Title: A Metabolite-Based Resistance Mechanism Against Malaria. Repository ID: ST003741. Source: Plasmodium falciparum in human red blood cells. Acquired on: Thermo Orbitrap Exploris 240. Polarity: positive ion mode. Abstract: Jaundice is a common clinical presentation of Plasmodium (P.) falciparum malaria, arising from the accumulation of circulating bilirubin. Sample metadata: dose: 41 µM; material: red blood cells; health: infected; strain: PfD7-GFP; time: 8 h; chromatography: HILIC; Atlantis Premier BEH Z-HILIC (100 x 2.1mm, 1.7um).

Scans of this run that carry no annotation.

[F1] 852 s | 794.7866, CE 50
mz[346.7326]=937
mz[266.4727]=1000
mz[190.4745]=951
mz[172.8305]=966
mz[117.4461]=965
mz[100.4300]=899

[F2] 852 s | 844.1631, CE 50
mz[690.2797]=866
mz[611.6343]=904
mz[571.6202]=809
mz[496.7344]=1000
mz[428.3506]=807
mz[400.2884]=959

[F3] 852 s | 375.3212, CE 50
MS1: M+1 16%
mz[349.0667]=947
mz[55.4053]=1000

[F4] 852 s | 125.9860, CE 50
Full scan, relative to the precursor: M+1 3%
mz[108.0448]=1000
mz[87.9793]=348
mz[84.9595]=891

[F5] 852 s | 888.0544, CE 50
mz[727.6749]=448
mz[326.1001]=401
mz[286.3581]=366
mz[110.0712]=1000

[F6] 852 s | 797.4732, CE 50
mz[772.9418]=633
mz[767.4436]=1000
mz[655.3525]=538
mz[654.3569]=902
mz[621.3485]=621
mz[600.3174]=456
mz[538.2249]=600
mz[467.1840]=531

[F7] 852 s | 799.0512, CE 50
mz[767.4720]=1000

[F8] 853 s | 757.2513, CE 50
mz[721.3633]=1000
mz[605.4551]=932
mz[604.5618]=989

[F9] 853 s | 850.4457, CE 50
mz[787.1684]=936
mz[768.4368]=1000
mz[593.9068]=752
mz[491.6303]=720
mz[491.4809]=860

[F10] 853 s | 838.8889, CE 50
mz[586.1168]=386
mz[281.8287]=377
mz[227.1973]=375
mz[129.1023]=405
mz[120.0806]=474
mz[110.0713]=1000
mz[91.0540]=327

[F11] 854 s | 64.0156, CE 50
mz[56.3737]=837
mz[52.3632]=848
mz[48.2883]=827
mz[48.2679]=860
mz[44.6764]=882
mz[44.4680]=833
mz[44.0081]=863
mz[43.2947]=980
mz[42.8652]=1000
mz[42.1637]=838

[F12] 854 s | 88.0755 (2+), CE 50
mz[164.2443]=91
mz[148.2923]=82
mz[108.5061]=94
mz[88.0756]=1000
mz[75.4975]=88
mz[71.0493]=115
mz[70.0650]=633
mz[54.7744]=102
mz[52.9899]=97
mz[43.0179]=260

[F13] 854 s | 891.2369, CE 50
mz[888.1796]=436
mz[866.5079]=486
mz[772.9208]=352
mz[768.4514]=529
mz[767.4423]=1000
mz[654.3624]=804
mz[554.2905]=369
mz[553.3143]=498
mz[524.2495]=382
mz[467.1879]=462

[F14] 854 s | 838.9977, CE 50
mz[431.8059]=268
mz[401.9544]=285
mz[144.1893]=316
mz[142.0018]=261
mz[129.1022]=504
mz[110.0716]=1000

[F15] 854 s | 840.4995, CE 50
mz[534.4020]=969
mz[465.3001]=1000

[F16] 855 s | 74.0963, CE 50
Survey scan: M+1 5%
mz[74.0963]=1000
mz[46.0650]=105

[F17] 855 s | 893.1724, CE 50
mz[753.5750]=1000

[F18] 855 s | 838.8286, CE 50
mz[571.4569]=341
mz[435.9291]=323
mz[115.0855]=363
mz[110.0710]=1000

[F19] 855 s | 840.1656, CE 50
mz[585.2071]=1000
mz[428.7434]=818

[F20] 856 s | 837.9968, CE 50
mz[353.1364]=646
mz[208.0373]=705
mz[121.3037]=676
mz[110.0719]=1000

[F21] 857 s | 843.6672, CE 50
mz[792.7855]=1000

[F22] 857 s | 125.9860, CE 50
mz[118.9797]=573
mz[108.0445]=922
mz[84.9596]=1000

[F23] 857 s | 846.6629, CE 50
mz[812.5039]=1000

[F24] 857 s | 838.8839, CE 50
mz[420.1487]=422
mz[388.3970]=387
mz[388.2782]=429
mz[307.8536]=448
mz[297.6760]=417
mz[180.1203]=401
mz[129.9534]=452
mz[110.0714]=1000

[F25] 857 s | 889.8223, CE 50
mz[848.6493]=1000

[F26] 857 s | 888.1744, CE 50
mz[313.7446]=643
mz[312.6963]=561
mz[145.0414]=557
mz[110.0712]=1000

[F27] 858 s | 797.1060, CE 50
mz[772.9240]=574
mz[768.4432]=365
mz[767.4499]=1000
mz[766.3938]=399
mz[654.3611]=874
mz[637.3326]=405
mz[599.3244]=372
mz[553.3161]=541

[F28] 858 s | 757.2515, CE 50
mz[655.3521]=823
mz[654.3533]=1000

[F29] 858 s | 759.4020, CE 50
mz[534.7137]=1000
mz[406.6584]=958

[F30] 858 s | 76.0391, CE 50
mz[76.0394]=1000
mz[51.5708]=599
mz[44.2429]=487
mz[43.0372]=545

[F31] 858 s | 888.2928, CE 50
mz[775.5691]=306
mz[520.0903]=323
mz[283.7022]=277
mz[194.0975]=283
mz[151.9167]=283
mz[129.1030]=320
mz[110.0712]=1000

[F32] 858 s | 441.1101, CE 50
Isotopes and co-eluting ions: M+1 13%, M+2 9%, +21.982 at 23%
mz[200.0526]=512
mz[179.0487]=982
mz[162.0225]=581
mz[88.0215]=1000
mz[76.0218]=948

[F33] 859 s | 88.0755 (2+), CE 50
mz[88.0757]=1000
mz[75.8750]=100
mz[70.0652]=385
mz[46.5563]=83
mz[43.0178]=154

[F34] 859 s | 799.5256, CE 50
mz[725.5754]=1000

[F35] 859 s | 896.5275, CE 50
mz[4542.7061]=989
mz[1735.4285]=1000
mz[1473.7452]=950

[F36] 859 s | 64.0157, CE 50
mz[60.6298]=917
mz[53.9867]=800
mz[45.6053]=802
mz[42.9284]=1000

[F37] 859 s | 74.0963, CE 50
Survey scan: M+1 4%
mz[74.0964]=1000
mz[46.0651]=104

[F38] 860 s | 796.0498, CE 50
mz[410.8613]=1000

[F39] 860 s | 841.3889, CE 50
mz[772.9240]=368
mz[768.4434]=315
mz[767.4422]=877
mz[749.4511]=315
mz[656.3822]=327
mz[655.3740]=333
mz[654.3523]=1000
mz[553.3077]=709
mz[538.2267]=318
mz[467.1882]=513

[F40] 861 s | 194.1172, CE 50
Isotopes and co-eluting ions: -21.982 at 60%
mz[194.1176]=543
mz[135.0442]=1000
mz[107.0494]=320
mz[94.0025]=125
mz[58.0650]=226

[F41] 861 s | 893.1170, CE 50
mz[772.4165]=1000
mz[768.6256]=934
mz[564.6319]=899
mz[433.8456]=941
mz[412.1254]=887

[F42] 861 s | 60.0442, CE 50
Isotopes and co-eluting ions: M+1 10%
mz[60.0443]=1000
mz[54.5700]=11
mz[43.0178]=365
mz[42.0338]=17

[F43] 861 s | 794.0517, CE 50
mz[781.6670]=865
mz[473.9577]=1000
mz[259.0015]=792
mz[120.0815]=911

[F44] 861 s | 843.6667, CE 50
mz[791.0779]=787
mz[784.1911]=882
mz[782.9577]=891
mz[777.9017]=879
mz[767.4329]=1000
mz[746.8960]=921
mz[625.3719]=818
mz[603.5118]=794
mz[437.7331]=757
mz[434.2956]=881

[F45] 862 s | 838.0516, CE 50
mz[748.2416]=935
mz[695.3303]=923
mz[666.6688]=1000
mz[278.0972]=893
mz[263.7946]=875

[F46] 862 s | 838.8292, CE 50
mz[248.0292]=284
mz[178.1370]=282
mz[129.1026]=363
mz[120.0809]=598
mz[110.0714]=1000
mz[109.9530]=286

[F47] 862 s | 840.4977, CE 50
mz[751.8100]=1000

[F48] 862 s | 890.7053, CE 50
mz[866.5112]=452
mz[821.4696]=278
mz[820.4793]=309
mz[768.4446]=346
mz[767.4449]=1000
mz[749.4548]=324
mz[655.3637]=338
mz[654.3613]=704
mz[554.2957]=278
mz[467.1866]=385

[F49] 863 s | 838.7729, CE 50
mz[390.1975]=292
mz[279.0959]=291
mz[120.0806]=619
mz[110.0716]=1000

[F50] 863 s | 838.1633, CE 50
mz[428.7867]=479
mz[170.9917]=537
mz[140.9233]=384
mz[121.1600]=530
mz[110.0714]=1000

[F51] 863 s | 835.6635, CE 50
mz[804.9819]=345
mz[216.9261]=293
mz[163.1205]=323
mz[129.1025]=426
mz[110.0713]=1000
mz[108.9056]=324

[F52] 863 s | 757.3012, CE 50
mz[677.6397]=786
mz[654.3672]=1000

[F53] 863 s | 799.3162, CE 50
mz[781.7795]=599
mz[767.4351]=1000

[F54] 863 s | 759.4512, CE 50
mz[739.0391]=1000
mz[594.0631]=776
mz[468.6955]=828

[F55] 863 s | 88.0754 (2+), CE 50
mz[161.4470]=85
mz[146.2861]=85
mz[122.5513]=86
mz[94.2055]=88
mz[88.0756]=1000
mz[70.0652]=451
mz[67.2119]=87
mz[50.5124]=86
mz[43.0178]=226

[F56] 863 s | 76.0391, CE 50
mz[76.0394]=1000
mz[63.6853]=698
mz[41.3100]=620

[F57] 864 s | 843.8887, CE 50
mz[840.7429]=1000
mz[767.4399]=868

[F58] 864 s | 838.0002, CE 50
mz[429.2542]=431
mz[143.1700]=475
mz[110.8595]=475
mz[110.0715]=1000

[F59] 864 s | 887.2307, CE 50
mz[398.8798]=394
mz[384.8319]=375
mz[342.7591]=354
mz[288.9060]=336
mz[118.9480]=381
mz[114.9170]=399
mz[110.0714]=1000

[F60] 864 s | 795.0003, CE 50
mz[666.6960]=1000
mz[499.2180]=945

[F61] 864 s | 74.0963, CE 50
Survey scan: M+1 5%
mz[74.0964]=1000
mz[46.0651]=107

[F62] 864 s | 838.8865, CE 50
mz[527.9545]=361
mz[351.2056]=333
mz[285.1479]=333
mz[198.7979]=424
mz[136.0759]=423
mz[120.0813]=365
mz[110.0715]=1000

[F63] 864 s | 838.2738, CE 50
mz[155.0853]=872
mz[133.8685]=870
mz[127.0479]=1000
mz[122.4612]=810
mz[98.7703]=928
mz[90.1954]=904

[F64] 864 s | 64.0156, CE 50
mz[61.6045]=657
mz[58.1084]=708
mz[55.7505]=735
mz[54.4941]=1000

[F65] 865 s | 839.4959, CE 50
mz[806.6028]=257
mz[136.0760]=274
mz[129.1024]=576
mz[120.0810]=551
mz[110.0715]=1000

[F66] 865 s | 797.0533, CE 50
mz[768.4485]=432
mz[767.4408]=919
mz[726.3802]=281
mz[656.3639]=396
mz[655.3588]=392
mz[654.3615]=1000
mz[621.3438]=300
mz[606.9852]=318
mz[553.3137]=353
mz[467.1887]=477

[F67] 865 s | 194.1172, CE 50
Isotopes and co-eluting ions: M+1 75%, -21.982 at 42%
mz[194.1178]=513
mz[135.0441]=1000
mz[107.0493]=242
mz[58.0652]=324

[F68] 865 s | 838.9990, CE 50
mz[773.8340]=285
mz[576.6024]=270
mz[322.1868]=303
mz[129.1025]=311
mz[120.0798]=370
mz[110.0716]=1000

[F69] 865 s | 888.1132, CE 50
mz[324.2732]=634
mz[228.4277]=757
mz[224.3880]=574
mz[216.3622]=602
mz[174.3542]=612
mz[126.3155]=553
mz[121.3591]=595
mz[120.0809]=581
mz[117.4288]=715
mz[110.0715]=1000

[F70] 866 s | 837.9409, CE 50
mz[484.0143]=523
mz[357.7060]=632
mz[259.0800]=646
mz[257.8032]=623
mz[133.1683]=474
mz[110.0711]=1000

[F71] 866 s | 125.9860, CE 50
mz[120.1431]=425
mz[108.0448]=1000
mz[97.0730]=379
mz[85.0444]=352
mz[84.9596]=662
mz[47.0744]=387

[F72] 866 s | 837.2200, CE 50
mz[642.4919]=295
mz[228.4223]=524
mz[150.3133]=269
mz[110.0716]=1000
mz[110.0625]=268
mz[94.2493]=379

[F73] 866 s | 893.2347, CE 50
mz[821.4428]=798
mz[767.4511]=796
mz[749.3986]=713
mz[672.1643]=712
mz[654.3616]=1000

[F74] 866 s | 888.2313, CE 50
mz[347.8132]=358
mz[347.7603]=360
mz[206.1958]=391
mz[110.0717]=1000

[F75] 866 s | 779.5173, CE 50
mz[470.6627]=1000

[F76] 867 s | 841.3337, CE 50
mz[820.4808]=334
mz[772.9244]=300
mz[772.4269]=370
mz[767.4418]=889
mz[749.4457]=382
mz[655.3599]=426
mz[654.3577]=1000
mz[637.3195]=335
mz[553.3082]=549
mz[467.1887]=381

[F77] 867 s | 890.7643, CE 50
mz[866.5006]=443
mz[772.4308]=349
mz[767.4467]=1000
mz[749.4388]=377
mz[655.3661]=361
mz[654.3579]=907
mz[553.3090]=488
mz[546.2581]=342
mz[467.1881]=336
mz[466.2795]=346

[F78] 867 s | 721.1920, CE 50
mz[681.5604]=1000
mz[584.3298]=870

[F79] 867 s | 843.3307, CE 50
mz[817.2838]=1000
mz[414.4568]=742

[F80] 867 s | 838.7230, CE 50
mz[675.4011]=496
mz[368.7806]=403
mz[334.2346]=411
mz[248.2964]=381
mz[216.9991]=360
mz[213.0865]=432
mz[191.8933]=370
mz[120.0818]=441
mz[110.0712]=1000

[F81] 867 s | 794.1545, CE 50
mz[325.2491]=422
mz[134.0905]=450
mz[120.0004]=423
mz[110.0716]=1000

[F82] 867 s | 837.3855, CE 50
mz[599.5443]=377
mz[382.4151]=316
mz[219.2725]=318
mz[110.0715]=1000
mz[92.8894]=285
mz[88.9593]=293

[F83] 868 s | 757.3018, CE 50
mz[654.3574]=1000
mz[553.3088]=539

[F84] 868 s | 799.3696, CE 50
mz[582.6264]=1000

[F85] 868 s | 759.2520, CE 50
mz[1271.8269]=1000
mz[953.1063]=849

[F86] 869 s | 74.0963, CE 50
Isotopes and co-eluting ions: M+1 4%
mz[74.0964]=1000
mz[46.0651]=101

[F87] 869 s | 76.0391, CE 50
mz[76.0393]=1000
mz[57.5809]=496
mz[40.7789]=488

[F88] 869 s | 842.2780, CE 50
mz[767.4440]=1000
mz[540.2764]=897
mz[468.0965]=859

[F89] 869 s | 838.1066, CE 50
mz[358.8100]=838
mz[209.1244]=805
mz[188.8825]=830
mz[110.0713]=1000

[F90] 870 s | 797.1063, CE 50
mz[767.4457]=932
mz[750.4459]=368
mz[749.4380]=365
mz[654.3615]=1000
mz[647.3525]=362
mz[637.3204]=469
mz[553.3124]=454
mz[538.2215]=390
mz[524.2468]=437
mz[467.1898]=561

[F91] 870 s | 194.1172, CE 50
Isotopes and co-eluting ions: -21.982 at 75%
mz[194.1173]=588
mz[135.0441]=1000
mz[107.0495]=255
mz[96.0306]=108
mz[58.0652]=269

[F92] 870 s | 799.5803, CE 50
mz[2533.1306]=864
mz[979.0907]=885
mz[804.4244]=1000

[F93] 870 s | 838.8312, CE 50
mz[165.1592]=271
mz[148.0517]=264
mz[129.1026]=368
mz[120.0809]=488
mz[110.0714]=1000

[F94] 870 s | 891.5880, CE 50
mz[767.4435]=894
mz[717.6144]=763
mz[654.3546]=1000
mz[421.3764]=731

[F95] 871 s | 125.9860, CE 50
mz[108.0445]=909
mz[84.9598]=1000
mz[78.6737]=442
mz[73.2747]=430
mz[65.2427]=440
mz[59.2229]=468
mz[49.0960]=469

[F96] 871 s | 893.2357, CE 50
mz[872.7281]=1000
mz[775.6459]=831
mz[764.9185]=789
mz[612.4717]=859

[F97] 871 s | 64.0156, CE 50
mz[58.7333]=998
mz[46.7119]=1000

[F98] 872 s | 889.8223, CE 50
mz[808.7232]=927
mz[767.4410]=1000
mz[654.3496]=955

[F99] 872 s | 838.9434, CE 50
mz[312.3986]=309
mz[228.4177]=403
mz[129.1022]=533
mz[120.0808]=363
mz[110.0714]=1000
mz[98.3408]=299

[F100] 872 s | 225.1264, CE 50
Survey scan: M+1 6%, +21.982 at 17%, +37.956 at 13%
mz[225.1281]=678
mz[168.0692]=477
mz[148.8773]=218
mz[127.0393]=299
mz[58.0650]=1000

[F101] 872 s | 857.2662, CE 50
mz[2610.6406]=1000
mz[2279.1562]=858
mz[1021.4099]=794
mz[968.2825]=762
mz[856.7486]=776

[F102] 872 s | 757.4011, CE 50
mz[694.9081]=514
mz[688.0359]=428
mz[654.3598]=1000
mz[642.3721]=427
mz[637.3328]=438
mz[467.1928]=522

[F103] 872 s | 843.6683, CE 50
mz[841.4050]=1000
mz[772.4200]=856
mz[549.2807]=902

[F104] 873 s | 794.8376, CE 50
mz[453.3911]=1000
mz[243.7948]=941
mz[146.0445]=786
mz[94.0258]=913
mz[86.0962]=794

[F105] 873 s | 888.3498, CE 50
mz[143.3464]=309
mz[120.0804]=363
mz[110.0714]=1000

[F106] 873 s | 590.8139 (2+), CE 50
mz[577.7053]=432
mz[228.4259]=589
mz[224.1463]=421
mz[177.2221]=402
mz[142.9549]=404
mz[141.3169]=454
mz[129.1024]=1000
mz[124.9898]=437

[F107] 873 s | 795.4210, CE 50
mz[228.4242]=1000
mz[103.8361]=647

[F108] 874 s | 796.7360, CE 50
mz[767.4455]=784
mz[654.3563]=1000
mz[637.3387]=424
mz[592.3218]=468
mz[565.7126]=383
mz[498.2040]=462
mz[467.1856]=420
mz[466.2806]=425

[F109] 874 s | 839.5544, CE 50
mz[209.2663]=407
mz[158.1748]=502
mz[129.1022]=500
mz[120.0807]=581
mz[110.0714]=1000

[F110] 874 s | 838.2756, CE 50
mz[785.5692]=577
mz[468.4958]=545
mz[170.2336]=532
mz[110.0714]=1000
mz[106.6509]=514

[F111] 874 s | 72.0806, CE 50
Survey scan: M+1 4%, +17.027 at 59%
mz[72.0807]=1000
mz[55.0541]=13

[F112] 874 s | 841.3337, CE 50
mz[820.4778]=294
mz[813.4145]=292
mz[768.4501]=354
mz[767.4424]=1000
mz[693.3806]=294
mz[654.3567]=837
mz[553.3112]=521
mz[528.2432]=265
mz[524.2465]=403
mz[467.1865]=398

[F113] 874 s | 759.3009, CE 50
mz[678.1150]=1000
mz[533.5735]=866

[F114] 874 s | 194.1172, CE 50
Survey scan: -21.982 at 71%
mz[194.1173]=539
mz[135.0437]=1000
mz[107.0497]=243
mz[58.0650]=242

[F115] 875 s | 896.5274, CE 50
mz[896.5305]=1000
mz[415.7355]=538
mz[412.0731]=659

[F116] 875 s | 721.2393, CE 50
mz[573.1402]=1000

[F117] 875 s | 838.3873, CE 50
mz[597.6540]=646
mz[327.3711]=606
mz[187.8949]=552
mz[110.0710]=1000

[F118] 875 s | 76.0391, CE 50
mz[76.0393]=1000
mz[54.1567]=496
mz[48.9455]=503
